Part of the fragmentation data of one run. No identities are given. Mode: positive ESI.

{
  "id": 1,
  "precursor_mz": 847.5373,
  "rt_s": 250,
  "productMz": [175.1490, 339.2757, 355.2632, 357.2797, 358.2835, 359.2843, 371.2525, 373.2732, 375.2941, 389.2753],
  "I": [5, 4, 13, 100, 14, 6, 4, 11, 5, 4]
}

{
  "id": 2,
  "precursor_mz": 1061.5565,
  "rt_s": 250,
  "productMz": [346.1906, 421.2386, 464.2188, 465.2241, 466.2319, 589.3023, 590.3039, 591.3096],
  "I": [5, 6, 25, 21, 10, 100, 38, 10]
}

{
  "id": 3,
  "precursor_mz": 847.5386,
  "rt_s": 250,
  "productMz": [95.0846, 275.1960, 339.2701, 355.2638, 356.2664, 357.2800, 358.2836, 359.2869, 373.2806, 375.2895, 471.2412],
  "I": [4, 5, 7, 8, 4, 100, 18, 5, 5, 14, 4]
}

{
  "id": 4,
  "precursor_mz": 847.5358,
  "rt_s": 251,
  "productMz": [261.1890, 309.2560, 355.2621, 356.2651, 357.2788, 358.2833, 373.2713, 374.2797, 375.2918, 471.2402],
  "I": [6, 6, 12, 4, 100, 21, 9, 5, 12, 5]
}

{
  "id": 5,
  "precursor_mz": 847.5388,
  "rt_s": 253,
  "productMz": [175.1483, 215.1821, 247.1698, 261.1844, 275.2023, 321.2586, 337.2569, 339.2686, 355.2647, 357.2791, 358.2815, 373.2762, 375.2909],
  "I": [5, 4, 5, 5, 7, 6, 7, 7, 11, 100, 23, 7, 10]
}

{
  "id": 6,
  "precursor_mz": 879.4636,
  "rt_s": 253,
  "productMz": [155.0742, 271.1451, 289.1549, 355.2648, 409.1761, 410.1809, 434.2137, 448.2249, 449.2291, 506.2298, 507.2332, 508.2426, 509.2439, 629.3004, 631.3104, 632.3136, 633.3284, 879.4650],
  "I": [12, 13, 29, 14, 26, 19, 19, 10, 10, 18, 31, 40, 11, 10, 94, 38, 27, 100]
}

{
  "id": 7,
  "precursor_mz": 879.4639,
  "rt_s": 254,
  "productMz": [121.0292, 229.1348, 271.1473, 289.1566, 290.1630, 343.1636, 409.1785, 410.1853, 434.2112, 506.2263, 507.2355, 508.2415, 509.2502, 631.3098, 632.3184, 633.3237, 877.4609, 879.4659],
  "I": [6, 6, 10, 12, 6, 10, 21, 11, 12, 12, 30, 36, 8, 91, 37, 19, 8, 100]
}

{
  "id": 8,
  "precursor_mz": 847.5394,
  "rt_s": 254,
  "productMz": [339.2722, 357.2795, 358.2837, 359.2832, 375.2887],
  "I": [4, 100, 27, 4, 11]
}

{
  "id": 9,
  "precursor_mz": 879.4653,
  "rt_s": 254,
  "productMz": [289.1580, 343.1638, 357.2720, 375.1986, 390.2168, 409.1788, 410.1856, 434.2037, 448.2227, 462.2373, 506.2287, 507.2354, 508.2485, 631.3162, 632.3179, 633.3286, 755.3890, 879.4651],
  "I": [15, 8, 8, 8, 8, 21, 11, 14, 7, 7, 12, 25, 22, 94, 54, 10, 7, 100]
}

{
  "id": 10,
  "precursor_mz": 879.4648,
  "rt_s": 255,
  "productMz": [289.1547, 343.1674, 390.2203, 409.1739, 434.2101, 435.2120, 448.2218, 449.2251, 463.2473, 506.2276, 507.2372, 508.2431, 509.2444, 631.3134, 632.3187, 633.3253, 755.3940, 879.4671],
  "I": [7, 7, 5, 6, 10, 4, 8, 4, 7, 15, 26, 23, 5, 79, 22, 8, 5, 100]
}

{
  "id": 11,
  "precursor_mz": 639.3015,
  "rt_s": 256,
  "productMz": [133.0846, 174.0914, 177.1093, 283.1448, 287.1386, 301.1549, 302.1602, 353.1526, 371.1641, 385.1819, 413.1742, 429.1649, 430.1785, 431.1865, 432.1807, 516.2434, 636.3639, 639.3049],
  "I": [20, 12, 22, 20, 15, 78, 33, 17, 13, 12, 20, 50, 14, 59, 19, 26, 15, 100]
}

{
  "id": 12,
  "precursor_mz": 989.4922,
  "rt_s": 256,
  "productMz": [135.0788, 141.0547, 147.0799, 155.0715, 216.1188, 220.1277, 247.1344, 251.1448, 283.1364, 301.1517, 381.3125, 397.2693, 439.2187, 457.2239, 511.2604, 517.2385, 518.2471, 743.3451],
  "I": [10, 11, 12, 18, 13, 10, 14, 12, 11, 22, 13, 30, 24, 18, 12, 100, 34, 10]
}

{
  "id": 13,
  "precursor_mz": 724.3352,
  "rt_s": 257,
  "productMz": [232.1352, 251.0833, 278.1689, 329.1023, 332.1789, 342.1168, 376.1607, 395.1944, 450.2137, 461.1804, 466.2500, 509.2183, 527.2319, 600.2524, 601.2637, 635.4238, 721.4406, 724.3331],
  "I": [10, 14, 18, 9, 10, 14, 11, 11, 13, 16, 12, 14, 25, 15, 16, 10, 14, 100]
}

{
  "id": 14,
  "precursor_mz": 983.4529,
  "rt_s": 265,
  "productMz": [357.2785, 358.2810, 397.2715, 398.2751, 413.2402, 416.3207, 493.1969, 495.2784, 511.2021, 512.2086, 513.2856, 529.2130, 530.2183, 547.2233, 787.5211, 885.4848, 886.4877, 887.4905],
  "I": [60, 16, 82, 16, 25, 17, 22, 15, 35, 20, 20, 59, 17, 19, 13, 100, 62, 19]
}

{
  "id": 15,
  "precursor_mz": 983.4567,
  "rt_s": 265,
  "productMz": [357.2796, 358.2810, 395.2239, 397.2692, 398.2747, 413.2366, 416.3170, 493.1899, 495.2746, 511.2043, 513.2916, 529.2154, 530.2144, 547.2241, 885.4910, 886.4909, 887.4912, 983.4503],
  "I": [41, 16, 19, 52, 16, 19, 20, 24, 19, 48, 24, 41, 15, 18, 100, 46, 25, 16]
}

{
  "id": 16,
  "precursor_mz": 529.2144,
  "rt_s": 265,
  "productMz": [159.1176, 201.1617, 253.1982, 281.2280, 395.2960, 411.2099, 413.2389, 414.2423, 415.3209, 429.2067, 450.3617, 455.2952, 473.3112, 493.1898, 526.3524, 527.2975, 527.3602, 529.2126],
  "I": [17, 15, 18, 12, 34, 19, 37, 11, 29, 14, 12, 12, 21, 12, 100, 18, 39, 52]
}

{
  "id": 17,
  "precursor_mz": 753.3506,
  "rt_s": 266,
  "productMz": [268.1350, 280.1298, 301.1516, 302.1551, 343.1650, 357.2799, 358.2819, 392.2025, 393.2177, 403.2043, 404.1941, 421.2365, 464.2146, 465.2207, 568.2791, 589.2980, 628.2671, 753.3536],
  "I": [66, 71, 75, 30, 32, 42, 23, 27, 17, 31, 16, 16, 30, 40, 22, 34, 19, 100]
}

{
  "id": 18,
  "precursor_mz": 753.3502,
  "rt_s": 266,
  "productMz": [208.1095, 268.1354, 280.1343, 301.1538, 348.2054, 357.2824, 391.2119, 403.1942, 421.2462, 422.2405, 464.2188, 465.2244, 466.2367, 514.2921, 567.2763, 589.2874, 691.3478, 753.3535],
  "I": [11, 25, 33, 69, 16, 59, 14, 18, 15, 14, 18, 34, 16, 11, 11, 15, 15, 100]
}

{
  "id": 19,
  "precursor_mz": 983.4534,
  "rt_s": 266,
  "productMz": [357.2804, 358.2838, 395.2256, 397.2729, 398.2784, 413.2390, 414.2376, 416.3158, 493.1902, 511.2047, 529.2159, 530.2243, 547.2300, 787.5136, 788.5417, 885.4876, 886.4846, 887.4919],
  "I": [40, 10, 25, 100, 31, 29, 10, 16, 18, 37, 65, 19, 22, 18, 12, 90, 48, 18]
}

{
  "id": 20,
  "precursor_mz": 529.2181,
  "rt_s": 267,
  "productMz": [80.0554, 133.0984, 161.1307, 183.1193, 185.1321, 189.1626, 213.1602, 271.2038, 357.2762, 395.2938, 413.2351, 414.2357, 433.3335, 450.3573, 511.1987, 526.3585, 527.3641, 529.2144],
  "I": [11, 12, 9, 9, 12, 9, 9, 16, 10, 28, 24, 10, 9, 21, 11, 100, 41, 34]
}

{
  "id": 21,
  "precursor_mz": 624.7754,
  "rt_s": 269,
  "productMz": [245.9375, 343.1666, 344.1707, 528.1476, 530.1466, 532.1478, 540.0050, 591.3184, 592.3233, 622.0295, 623.0330],
  "I": [4, 30, 7, 8, 5, 5, 7, 17, 6, 100, 16]
}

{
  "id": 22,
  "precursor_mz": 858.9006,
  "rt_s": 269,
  "productMz": [343.1658, 344.1703, 466.2365, 467.2398, 528.1508, 529.1541, 530.1465, 532.1380, 591.3186, 592.3234, 622.2717, 622.7780, 623.2760, 623.7772, 624.2829, 653.2260, 655.2306, 656.2244],
  "I": [100, 17, 17, 21, 29, 16, 15, 10, 46, 14, 26, 17, 24, 15, 16, 20, 12, 12]
}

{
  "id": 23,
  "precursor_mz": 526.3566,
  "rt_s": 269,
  "productMz": [89.0579, 133.0857, 135.1142, 169.1095, 173.0640, 173.1296, 213.1668, 253.1946, 285.1823, 287.2015, 395.2953, 396.2963, 506.3336, 508.3565, 509.3586, 511.2192, 524.3309, 526.3559],
  "I": [12, 17, 8, 8, 13, 10, 9, 13, 13, 8, 24, 8, 9, 9, 8, 8, 13, 100]
}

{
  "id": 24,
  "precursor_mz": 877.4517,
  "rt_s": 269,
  "productMz": [343.1671, 344.1730, 346.1944, 357.2790, 506.1934, 511.2707, 513.2731, 585.3137, 591.3185, 592.3225, 622.7753, 623.2734, 629.2996, 630.3016, 631.3071, 653.2412, 690.2314, 877.4496],
  "I": [38, 9, 8, 8, 9, 14, 9, 9, 24, 17, 10, 14, 75, 32, 8, 9, 8, 100]
}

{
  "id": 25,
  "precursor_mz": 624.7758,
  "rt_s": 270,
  "productMz": [343.1660, 344.1695, 423.0912, 466.2343, 467.2411, 528.1488, 529.1490, 530.1475, 532.1462, 540.0053, 591.3176, 592.3207, 622.0292, 623.0323],
  "I": [40, 10, 4, 6, 5, 14, 5, 8, 6, 6, 36, 14, 100, 17]
}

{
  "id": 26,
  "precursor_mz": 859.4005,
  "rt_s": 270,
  "productMz": [343.1654, 344.1691, 466.2312, 467.2361, 528.1478, 530.1454, 532.1465, 591.3185, 592.3211, 622.2780, 622.7783, 623.2764, 623.7708, 624.2763, 653.2360, 654.2296, 655.2253, 657.2291],
  "I": [100, 26, 17, 15, 27, 25, 17, 70, 29, 29, 20, 33, 21, 19, 23, 12, 14, 18]
}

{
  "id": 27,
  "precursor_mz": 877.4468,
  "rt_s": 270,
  "productMz": [343.1638, 344.1727, 511.2733, 512.2793, 528.1425, 529.1448, 530.1458, 530.1667, 532.1431, 591.3186, 622.7782, 623.2665, 629.2938, 630.3007, 631.3063, 653.2400, 875.5543, 877.4495],
  "I": [42, 17, 23, 11, 12, 9, 12, 12, 10, 19, 13, 9, 71, 11, 10, 11, 9, 100]
}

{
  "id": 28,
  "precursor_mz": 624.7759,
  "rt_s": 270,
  "productMz": [343.1664, 344.1698, 466.2354, 467.2396, 528.1472, 530.1474, 532.1448, 540.0051, 591.3179, 592.3217, 622.0293, 623.0329],
  "I": [40, 10, 7, 5, 11, 9, 5, 6, 45, 16, 100, 19]
}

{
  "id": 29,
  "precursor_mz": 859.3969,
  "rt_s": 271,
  "productMz": [343.1661, 344.1624, 466.2311, 467.2489, 528.1540, 529.1531, 530.1475, 532.1387, 546.1587, 591.3171, 592.3152, 622.2750, 622.7774, 623.2715, 623.7766, 653.2300, 655.2211, 656.2373],
  "I": [74, 12, 23, 12, 49, 13, 17, 12, 13, 100, 22, 19, 17, 26, 22, 25, 12, 15]
}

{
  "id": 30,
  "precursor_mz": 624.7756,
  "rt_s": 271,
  "productMz": [343.1664, 344.1707, 466.2339, 528.1493, 530.1473, 540.0065, 591.3176, 592.3207, 622.0286, 623.0316],
  "I": [30, 8, 5, 8, 7, 6, 29, 12, 100, 20]
}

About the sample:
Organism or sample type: Homo sapiens
MS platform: maXis
Study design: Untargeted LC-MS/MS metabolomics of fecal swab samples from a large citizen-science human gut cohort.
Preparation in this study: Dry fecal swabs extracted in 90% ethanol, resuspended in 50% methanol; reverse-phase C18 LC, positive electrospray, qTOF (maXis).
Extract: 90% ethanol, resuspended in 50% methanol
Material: feces
Clinical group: unhealthy (not otherwise specified)
Data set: AmericanGut3K dataset
Tags: Fecal
